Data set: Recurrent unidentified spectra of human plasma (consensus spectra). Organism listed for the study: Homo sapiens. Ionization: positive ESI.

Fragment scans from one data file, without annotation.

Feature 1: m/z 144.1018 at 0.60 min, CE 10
144.1019 / 1.00

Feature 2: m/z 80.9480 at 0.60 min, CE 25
53.0387 / 0.02
54.0339 / 0.05
80.9479 / 1.00

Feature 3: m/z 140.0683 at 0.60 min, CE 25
74.0964 / 1.00
114.0888 / 0.11
140.0680 / 0.81

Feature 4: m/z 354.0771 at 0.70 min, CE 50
62.9818 / 1.00
72.0808 / 0.11
80.0495 / 0.11
85.0284 / 0.08
104.9922 / 0.06
116.9923 / 0.24
118.0652 / 0.10
146.0600 / 0.18
147.0028 / 0.09
172.0345 / 0.72
174.0137 / 0.07
174.9977 / 0.11
177.1022 / 0.74
178.1056 / 0.10
184.0902 / 0.06
192.0243 / 0.07
216.0244 / 0.07
234.0351 / 0.09

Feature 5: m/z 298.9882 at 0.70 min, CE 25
80.9474 / 0.03
104.9918 / 0.05
120.9868 / 0.04
144.9868 / 0.42
148.9817 / 0.05
156.9869 / 0.09
205.0081 / 0.20
223.0187 / 0.33
239.0137 / 0.07
241.0293 / 1.00
242.0328 / 0.04

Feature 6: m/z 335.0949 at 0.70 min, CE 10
162.0499 / 0.04
220.0086 / 0.01
277.9673 / 0.01
335.0947 / 1.00

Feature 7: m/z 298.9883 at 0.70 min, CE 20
144.9869 / 0.12
205.0082 / 0.07
223.0188 / 0.15
239.0138 / 0.06
241.0294 / 1.00
242.0328 / 0.04

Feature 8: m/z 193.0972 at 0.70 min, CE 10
192.0605 / 0.01
192.0752 / 0.01
192.1021 / 0.01
192.1232 / 0.02
192.1595 / 0.01
193.0971 / 1.00
193.1586 / 0.01

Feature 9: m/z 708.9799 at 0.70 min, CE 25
132.9872 / 0.05
215.0161 / 0.08
236.9981 / 0.24
368.9520 / 0.05
386.9625 / 0.17
390.9599 / 0.04
412.9418 / 0.06
430.9524 / 0.11
454.9523 / 0.16
456.9316 / 0.04
494.9707 / 0.16
516.9524 / 1.00
517.9561 / 0.09
708.9796 / 0.04

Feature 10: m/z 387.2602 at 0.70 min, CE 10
215.1391 / 0.01
387.2604 / 1.00

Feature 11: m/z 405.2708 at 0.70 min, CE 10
404.2871 / 0.01
404.9430 / 0.01
405.2707 / 1.00

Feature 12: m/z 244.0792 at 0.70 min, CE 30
70.0653 / 0.29
72.0810 / 0.24
80.9480 / 0.09
84.0446 / 0.17
84.0809 / 0.12
96.0446 / 0.15
97.0286 / 0.14
99.0918 / 0.18
100.0757 / 0.09
104.1072 / 0.16
114.0551 / 0.13
116.0707 / 0.12
134.0602 / 0.19
143.0316 / 0.10
180.0655 / 0.20
203.0526 / 0.12
226.0684 / 0.34
244.0791 / 1.00

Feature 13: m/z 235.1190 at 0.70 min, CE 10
118.0864 / 0.01
120.0657 / 0.01
235.1190 / 1.00

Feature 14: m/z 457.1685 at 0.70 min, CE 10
212.1032 / 0.03
310.1145 / 0.03
326.1097 / 0.01
337.9222 / 0.01
339.9193 / 0.02
340.9850 / 0.01
354.1046 / 0.02
398.0944 / 0.03
413.1777 / 0.01
457.1681 / 1.00

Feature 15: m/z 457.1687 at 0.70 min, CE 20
162.0487 / 0.07
184.0889 / 0.12
199.1124 / 0.05
212.1034 / 0.12
239.0126 / 0.11
241.0286 / 0.05
310.1146 / 1.00
311.1178 / 0.09
326.1096 / 0.52
327.1120 / 0.04
339.0209 / 0.04
340.9857 / 0.06
354.1045 / 0.23
369.1886 / 0.04
370.0998 / 0.10
398.0947 / 0.38
399.0980 / 0.04
457.1685 / 0.63

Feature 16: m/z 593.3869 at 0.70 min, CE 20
104.9920 / 0.01
132.9869 / 0.01
239.0137 / 0.05
296.9562 / 0.01
331.2338 / 0.04
386.9883 / 0.01
422.2974 / 0.02
459.2812 / 0.05
593.3868 / 1.00

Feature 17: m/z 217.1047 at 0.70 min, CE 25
58.0644 / 0.01
72.0801 / 0.03
80.9472 / 0.01
99.0912 / 0.01
102.0545 / 0.04
111.0436 / 0.01
114.9711 / 0.02
129.0694 / 0.01
135.9260 / 0.01
143.0809 / 0.01
151.9366 / 0.02
153.9366 / 0.03
155.0698 / 0.01
173.0368 / 0.02
189.0871 / 0.02
198.1124 / 0.01
198.9744 / 0.01
217.1048 / 1.00

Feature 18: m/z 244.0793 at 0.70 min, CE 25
70.0653 / 0.07
72.0810 / 0.08
80.9480 / 0.04
84.0446 / 0.05
84.0809 / 0.03
96.0445 / 0.04
97.0286 / 0.05
99.0918 / 0.06
104.1071 / 0.07
114.0550 / 0.03
116.0707 / 0.06
124.0369 / 0.03
134.0602 / 0.04
143.0316 / 0.06
180.0655 / 0.10
203.0527 / 0.14
226.0686 / 0.23
244.0791 / 1.00

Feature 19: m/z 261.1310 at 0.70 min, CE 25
60.0808 / 0.14
70.0286 / 0.02
80.9476 / 0.02
82.9447 / 0.05
85.0284 / 0.47
101.0233 / 0.02
103.0388 / 0.04
144.1018 / 0.03
145.0605 / 0.02
203.0550 / 0.04
261.1309 / 1.00

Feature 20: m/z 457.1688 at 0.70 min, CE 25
162.0487 / 0.08
184.0889 / 0.38
185.0975 / 0.06
199.1124 / 0.07
212.1033 / 0.07
230.0946 / 0.03
239.0126 / 0.08
241.0287 / 0.05
310.1146 / 1.00
311.1174 / 0.09
326.1096 / 0.59
327.1122 / 0.06
339.0209 / 0.08
340.9854 / 0.03
354.1044 / 0.13
370.0996 / 0.11
398.0946 / 0.23
457.1685 / 0.12

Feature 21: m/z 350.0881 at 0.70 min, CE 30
104.0472 / 0.09
122.0577 / 0.07
143.0139 / 0.04
143.0316 / 0.13
166.0475 / 0.13
168.0454 / 0.54
168.0629 / 0.11
173.0421 / 0.26
174.0504 / 0.07
186.0560 / 0.08
224.0894 / 0.29
230.0458 / 0.51
242.0999 / 1.00
243.1035 / 0.05
286.0897 / 0.05
288.0875 / 0.04
306.0981 / 0.08
350.0881 / 0.05

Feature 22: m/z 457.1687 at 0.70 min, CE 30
162.0486 / 0.16
184.0889 / 1.00
185.0974 / 0.14
199.1124 / 0.08
212.1033 / 0.12
230.0945 / 0.04
239.0126 / 0.06
241.0285 / 0.05
251.0407 / 0.05
283.0268 / 0.05
310.1146 / 0.83
311.1176 / 0.08
326.1096 / 0.59
327.1127 / 0.05
339.0208 / 0.11
354.1045 / 0.06
370.0997 / 0.08
398.0948 / 0.10

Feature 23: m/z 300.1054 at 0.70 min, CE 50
55.0542 / 0.06
57.0699 / 0.07
62.9817 / 0.04
67.0542 / 0.05
69.0698 / 0.04
70.0650 / 0.05
72.0808 / 0.08
80.9478 / 0.10
81.0698 / 0.06
84.0808 / 1.00
95.0855 / 0.05
100.0756 / 0.05
113.0209 / 0.11
124.0757 / 0.12
136.0731 / 0.06
138.0524 / 0.06
143.0313 / 0.06
173.0420 / 0.09

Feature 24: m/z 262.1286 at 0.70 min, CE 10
60.0807 / 0.01
80.9477 / 0.01
82.9450 / 0.02
85.0283 / 0.01
133.0607 / 0.01
173.0556 / 0.02
202.0454 / 0.01
203.0537 / 0.01
243.1057 / 0.01
244.0938 / 0.01
262.1285 / 1.00

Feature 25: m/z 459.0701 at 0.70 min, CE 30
144.9871 / 0.23
156.9871 / 0.05
197.1284 / 0.04
205.0082 / 0.16
215.1392 / 0.03
223.0190 / 0.23
241.0294 / 1.00
242.0328 / 0.07
263.0113 / 0.08

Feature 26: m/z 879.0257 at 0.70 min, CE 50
62.9818 / 0.09
132.9872 / 0.05
154.9691 / 1.00
194.9615 / 0.09
196.9796 / 0.08
212.9721 / 0.70
238.9514 / 0.28
258.9800 / 0.06
276.9646 / 0.07
280.9619 / 0.34
282.9778 / 0.06
294.9758 / 0.09
304.9601 / 0.29
320.9547 / 0.06
322.9701 / 0.22
346.9711 / 0.19
370.9699 / 0.05
390.9606 / 0.07

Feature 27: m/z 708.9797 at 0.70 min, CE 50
62.9819 / 0.24
132.9873 / 0.15
154.9692 / 0.88
194.9617 / 0.06
212.9723 / 0.39
220.9409 / 0.10
238.9515 / 0.10
276.9648 / 0.09
280.9620 / 0.08
286.9490 / 0.07
294.9753 / 0.09
304.9597 / 1.00
318.9754 / 0.10
322.9702 / 0.54
336.9860 / 0.06
346.9705 / 0.08
368.9521 / 0.21
386.9643 / 0.12

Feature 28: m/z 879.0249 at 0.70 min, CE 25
132.9872 / 0.03
215.0161 / 0.06
390.9599 / 0.07
432.9702 / 0.05
494.9703 / 1.00
495.9738 / 0.06

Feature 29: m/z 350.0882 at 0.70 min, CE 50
62.9820 / 0.10
72.0811 / 0.20
79.0156 / 0.13
83.0105 / 0.09
86.9877 / 0.08
104.0473 / 0.16
113.0211 / 0.18
120.0811 / 0.17
127.0367 / 0.18
143.0316 / 0.30
154.0864 / 0.10
166.0476 / 0.13
168.0456 / 0.27
168.0632 / 0.16
173.0422 / 1.00
174.0506 / 0.20
224.0895 / 0.13
242.0999 / 0.24

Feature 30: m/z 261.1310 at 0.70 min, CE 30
60.0808 / 0.22
70.0286 / 0.04
80.9477 / 0.05
82.9448 / 0.09
84.0806 / 0.04
85.0284 / 0.84
101.0232 / 0.05
103.0390 / 0.07
144.1018 / 0.04
145.0608 / 0.03
176.0817 / 0.03
261.1309 / 1.00

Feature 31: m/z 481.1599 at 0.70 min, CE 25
80.9480 / 0.04
102.0551 / 0.05
159.0765 / 0.13
165.0136 / 0.04
166.0534 / 0.72
187.0714 / 0.36
195.0765 / 0.04
213.0870 / 0.22
259.0747 / 0.22
263.0978 / 0.09
277.0852 / 1.00
278.0885 / 0.07
295.0958 / 0.39
316.1135 / 0.09
406.1272 / 0.05
445.1378 / 0.04
463.1484 / 0.05
481.1588 / 0.06

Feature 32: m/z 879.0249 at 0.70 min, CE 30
132.9872 / 0.05
215.0161 / 0.06
236.9980 / 0.04
280.9619 / 0.04
346.9702 / 0.05
370.9699 / 0.06
390.9599 / 0.36
432.9703 / 0.18
494.9705 / 1.00
495.9740 / 0.06

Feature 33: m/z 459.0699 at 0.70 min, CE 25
144.9871 / 0.09
197.1282 / 0.05
205.0082 / 0.07
223.0188 / 0.12
239.0138 / 0.04
241.0294 / 1.00
242.0328 / 0.06
263.0113 / 0.09

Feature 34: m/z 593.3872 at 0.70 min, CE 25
104.9919 / 0.03
148.9815 / 0.02
172.0967 / 0.02
197.1285 / 0.07
239.0143 / 0.06
263.1603 / 0.07
288.1912 / 0.06
306.2029 / 0.01
331.2339 / 0.28
332.2369 / 0.02
354.0763 / 0.02
422.2969 / 0.14
459.2814 / 0.25
460.2852 / 0.03
550.3456 / 0.02
576.3622 / 0.03
593.3868 / 1.00

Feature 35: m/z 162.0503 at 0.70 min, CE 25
56.0491 / 0.07
60.0803 / 0.27
74.0596 / 0.04
84.0804 / 0.50
84.9594 / 0.23
85.0281 / 0.12
97.0282 / 0.05
98.0598 / 0.06
102.0546 / 0.05
102.0911 / 0.09
103.0387 / 0.34
104.0704 / 0.06
105.0696 / 0.06
119.0853 / 0.06
127.0182 / 0.08
130.0861 / 0.13
144.0654 / 0.05
162.0500 / 1.00

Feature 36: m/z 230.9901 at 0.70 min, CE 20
60.0810 / 0.50
70.0652 / 1.00
97.0284 / 0.21
102.0550 / 0.26
112.0756 / 0.14
116.0706 / 0.25
127.0325 / 0.83
142.0863 / 0.94
143.0016 / 0.15
161.0120 / 0.19
166.0862 / 0.14
184.0968 / 0.32
185.0953 / 0.29
186.0763 / 0.16
186.1057 / 0.87
212.0921 / 0.16
213.0369 / 0.38
214.1071 / 0.55

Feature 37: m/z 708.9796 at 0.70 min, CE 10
215.0161 / 0.13
216.0195 / 0.01
236.9980 / 0.06
516.9524 / 0.03
612.9656 / 0.12
613.4674 / 0.04
613.9679 / 0.01
708.9788 / 1.00

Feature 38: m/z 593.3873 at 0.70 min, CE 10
178.2477 / 0.02
239.0138 / 0.03
593.3871 / 1.00

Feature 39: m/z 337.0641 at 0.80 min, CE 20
169.0356 / 1.00

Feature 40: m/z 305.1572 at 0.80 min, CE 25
80.9477 / 0.06
82.9448 / 0.05
86.0962 / 0.01
124.8972 / 0.02
135.0027 / 0.03
158.9962 / 0.01
176.0657 / 0.03
187.9237 / 0.01
200.9745 / 0.02
305.1570 / 1.00

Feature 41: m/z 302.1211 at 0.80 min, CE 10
182.0786 / 0.02
260.9287 / 0.01
278.9390 / 0.02
284.1103 / 0.01
302.1209 / 1.00

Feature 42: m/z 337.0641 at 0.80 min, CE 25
169.0357 / 1.00

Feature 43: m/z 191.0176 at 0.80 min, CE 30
56.0496 / 0.06
61.0399 / 0.05
74.0602 / 0.12
84.0446 / 0.10
84.0809 / 0.05
93.0700 / 0.05
105.0700 / 0.05
120.0808 / 0.06
121.0285 / 0.21
130.0500 / 0.05
143.9271 / 0.09
144.1019 / 0.08
149.0234 / 1.00
149.9405 / 0.06
150.0267 / 0.11
150.9356 / 0.08
163.0502 / 0.06
168.9463 / 0.19

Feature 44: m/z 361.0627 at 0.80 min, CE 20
169.0356 / 1.00
170.0391 / 0.03

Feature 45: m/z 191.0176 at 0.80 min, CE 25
56.0497 / 0.04
61.0399 / 0.04
74.0602 / 0.11
84.0446 / 0.06
93.0700 / 0.04
120.0809 / 0.04
121.0285 / 0.08
130.0500 / 0.05
143.9272 / 0.05
144.1020 / 0.11
149.0234 / 1.00
149.9404 / 0.06
150.0267 / 0.11
150.9357 / 0.08
163.0503 / 0.07
166.9432 / 0.05
168.9464 / 0.24
191.0176 / 0.09

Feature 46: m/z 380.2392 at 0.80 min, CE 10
215.1390 / 0.01
290.9079 / 0.01
380.2391 / 1.00

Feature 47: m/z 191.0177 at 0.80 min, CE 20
61.0399 / 0.04
74.0602 / 0.09
84.0446 / 0.03
120.0810 / 0.03
130.0500 / 0.07
144.1019 / 0.11
148.0393 / 0.03
149.0234 / 1.00
149.9404 / 0.04
150.0267 / 0.12
150.9356 / 0.05
163.0503 / 0.05
166.9432 / 0.10
167.9507 / 0.03
168.9464 / 0.21
172.0968 / 0.03
191.0176 / 0.38

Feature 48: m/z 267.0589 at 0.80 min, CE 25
57.0700 / 0.05
69.0699 / 0.03
71.0856 / 0.03
72.0808 / 0.04
80.9479 / 0.06
81.0700 / 0.05
86.0601 / 0.04
86.0965 / 0.22
95.0856 / 0.06
109.1012 / 0.03
116.9859 / 0.03
132.1019 / 0.14
137.0458 / 0.61
180.8975 / 0.07
243.0036 / 0.13
256.0490 / 0.03
261.0142 / 0.16
267.0586 / 1.00

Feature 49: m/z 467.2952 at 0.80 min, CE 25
74.0599 / 0.01
80.9478 / 0.01
84.0442 / 0.02
102.0548 / 0.02
129.1020 / 0.01
187.0711 / 0.01
241.0815 / 0.01
467.2952 / 1.00

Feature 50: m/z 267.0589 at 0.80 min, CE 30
57.0700 / 0.09
69.0700 / 0.08
72.0809 / 0.10
80.9480 / 0.11
81.0700 / 0.09
86.0602 / 0.07
86.0965 / 0.49
95.0856 / 0.10
116.9860 / 0.08
132.1019 / 0.13
134.9967 / 0.07
137.0458 / 1.00
180.8976 / 0.07
194.0488 / 0.07
212.0595 / 0.06
243.0037 / 0.20
261.0142 / 0.22
267.0588 / 0.40

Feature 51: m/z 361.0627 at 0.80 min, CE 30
169.0355 / 1.00
170.0391 / 0.03

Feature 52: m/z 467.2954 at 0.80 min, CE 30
80.9476 / 0.01
84.0443 / 0.04
84.0807 / 0.01
102.0546 / 0.02
129.1019 / 0.02
156.9481 / 0.01
187.0716 / 0.01
230.1495 / 0.01
467.2952 / 1.00

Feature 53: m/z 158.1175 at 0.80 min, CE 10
158.1176 / 1.00

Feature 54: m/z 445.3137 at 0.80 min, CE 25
73.0468 / 0.04
80.9477 / 0.06
102.0912 / 0.04
154.0862 / 0.07
170.9639 / 0.16
177.0911 / 0.04
196.1445 / 0.15
197.1282 / 0.05
214.1551 / 0.28
215.1391 / 0.30
231.1814 / 0.06
232.1653 / 0.04
239.0140 / 0.11
275.2087 / 0.04
359.0285 / 0.12
427.3029 / 0.28
428.2845 / 0.10
445.3133 / 1.00

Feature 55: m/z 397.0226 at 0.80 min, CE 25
86.0960 / 0.10
87.9767 / 0.78
176.0655 / 0.39
185.9884 / 0.34
212.9993 / 1.00
228.9940 / 0.50
234.9813 / 0.09
280.9637 / 0.06

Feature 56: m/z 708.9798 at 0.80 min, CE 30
132.9872 / 0.13
215.0161 / 0.08
236.9981 / 0.32
304.9596 / 0.09
346.9700 / 0.05
368.9520 / 0.44
382.9678 / 0.05
386.9625 / 1.00
387.9660 / 0.06
390.9598 / 0.21
412.9418 / 0.22
430.9525 / 0.32
432.9706 / 0.07
454.9522 / 0.40
456.9316 / 0.08
494.9708 / 0.21
516.9524 / 0.95
517.9562 / 0.09

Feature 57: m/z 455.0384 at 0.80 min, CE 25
104.9924 / 0.03
148.9821 / 0.09
170.9641 / 0.23
192.1231 / 0.09
239.0139 / 1.00
260.9959 / 0.04
289.1758 / 0.04
365.0067 / 0.08
455.0382 / 0.03

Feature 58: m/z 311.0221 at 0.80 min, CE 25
80.9480 / 0.13
82.9451 / 0.06
86.0965 / 1.00
130.0863 / 0.05
132.1020 / 0.29
135.0030 / 0.25
141.0235 / 0.08
148.0969 / 0.06
161.0961 / 0.05
176.0658 / 0.10
177.0002 / 0.07
185.0501 / 0.06
195.0109 / 0.36
203.0243 / 0.04
213.0445 / 0.07
220.9902 / 0.21
231.0553 / 0.05
239.0007 / 0.55

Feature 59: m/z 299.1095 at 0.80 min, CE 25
80.9478 / 0.08
84.0808 / 0.03
95.0603 / 0.05
104.0528 / 0.05
133.0317 / 0.05
150.0582 / 0.12
150.1025 / 0.05
168.1131 / 1.00
169.1164 / 0.05
178.0169 / 0.06
179.0205 / 0.03
196.9856 / 0.08

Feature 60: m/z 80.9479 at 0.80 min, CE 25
53.0387 / 1.00
54.0340 / 0.22
56.9649 / 0.05
65.9937 / 0.04
79.0542 / 0.05
80.9479 / 0.61

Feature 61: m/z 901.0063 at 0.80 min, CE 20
215.0164 / 0.10
236.9982 / 0.12
494.9711 / 0.05
516.9526 / 0.46
708.9791 / 1.00
709.9824 / 0.10

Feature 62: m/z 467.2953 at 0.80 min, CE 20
84.0443 / 0.02
102.0547 / 0.02
187.0709 / 0.02
233.0878 / 0.03
290.9070 / 0.01
467.2953 / 1.00

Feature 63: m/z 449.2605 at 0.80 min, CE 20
144.0655 / 0.12
154.0861 / 0.01
171.1128 / 0.01
184.9798 / 0.03
215.1390 / 0.39
216.1424 / 0.02
235.1289 / 0.16
240.9690 / 0.01
258.9797 / 0.04
278.1716 / 0.01
280.9619 / 0.33
281.9655 / 0.02
330.9344 / 0.01
430.9515 / 0.03
431.2486 / 0.02
449.2600 / 1.00

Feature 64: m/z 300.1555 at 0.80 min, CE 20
72.0806 / 0.04
80.9477 / 0.18
152.0317 / 0.04
168.1131 / 1.00
170.0424 / 0.04
174.0501 / 0.04
178.0167 / 0.06
196.9855 / 0.10
300.1574 / 0.15

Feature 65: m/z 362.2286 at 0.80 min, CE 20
100.0757 / 0.01
172.0968 / 0.04
191.1391 / 0.03
197.1283 / 0.01
245.1495 / 0.01
344.2179 / 0.01
362.2284 / 1.00

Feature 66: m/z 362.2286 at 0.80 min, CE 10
361.2446 / 0.01
362.2284 / 1.00

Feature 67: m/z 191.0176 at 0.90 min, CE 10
130.0498 / 0.01
144.1019 / 0.01
149.0234 / 0.09
150.0267 / 0.01
150.9357 / 0.01
166.9432 / 0.01
168.9464 / 0.03
172.0967 / 0.01
191.0176 / 1.00

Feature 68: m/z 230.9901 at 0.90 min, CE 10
70.0652 / 0.01
84.9596 / 0.01
116.0705 / 0.01
143.0014 / 0.03
161.0120 / 0.05
184.0603 / 0.02
184.0972 / 0.01
184.1080 / 0.04
185.0965 / 0.06
186.1057 / 0.02
205.0019 / 0.04
209.0133 / 0.01
212.0915 / 0.02
213.0868 / 0.01
214.0709 / 0.02
214.1071 / 0.01
223.0123 / 0.04
230.9901 / 1.00

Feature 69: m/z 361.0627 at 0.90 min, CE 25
169.0355 / 1.00
170.0390 / 0.03
205.0019 / 0.04

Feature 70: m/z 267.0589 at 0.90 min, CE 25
57.0696 / 0.01
69.0696 / 0.01
73.0281 / 0.01
80.9477 / 0.02
81.0697 / 0.01
86.0962 / 0.06
89.0594 / 0.01
95.0853 / 0.01
109.1009 / 0.01
134.0322 / 0.01
136.0616 / 0.03
137.0455 / 0.01
154.0472 / 0.01
194.0766 / 0.01
206.0697 / 0.01
225.9941 / 0.02
244.0049 / 0.02
267.0588 / 1.00

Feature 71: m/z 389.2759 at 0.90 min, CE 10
388.2644 / 0.01
389.2760 / 1.00

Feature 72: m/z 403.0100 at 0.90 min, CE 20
212.9994 / 0.81
234.9814 / 1.00
235.9855 / 0.03
271.9769 / 0.03
403.0096 / 0.07

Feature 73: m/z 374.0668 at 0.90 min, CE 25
86.0964 / 0.04
154.0837 / 0.11
198.9822 / 0.20
226.0451 / 0.03
243.9798 / 1.00
244.9828 / 0.05
294.1001 / 0.07

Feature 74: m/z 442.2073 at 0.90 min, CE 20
58.0653 / 1.00
86.0965 / 0.03
132.1020 / 0.14
133.0860 / 0.04
176.0658 / 0.29
233.9735 / 0.05
234.9814 / 0.41
253.0171 / 0.12
266.1750 / 0.20
271.0279 / 0.06
310.9760 / 0.04
313.1245 / 0.05
315.1802 / 0.03
318.0048 / 0.07
319.1541 / 0.04
442.2069 / 0.83
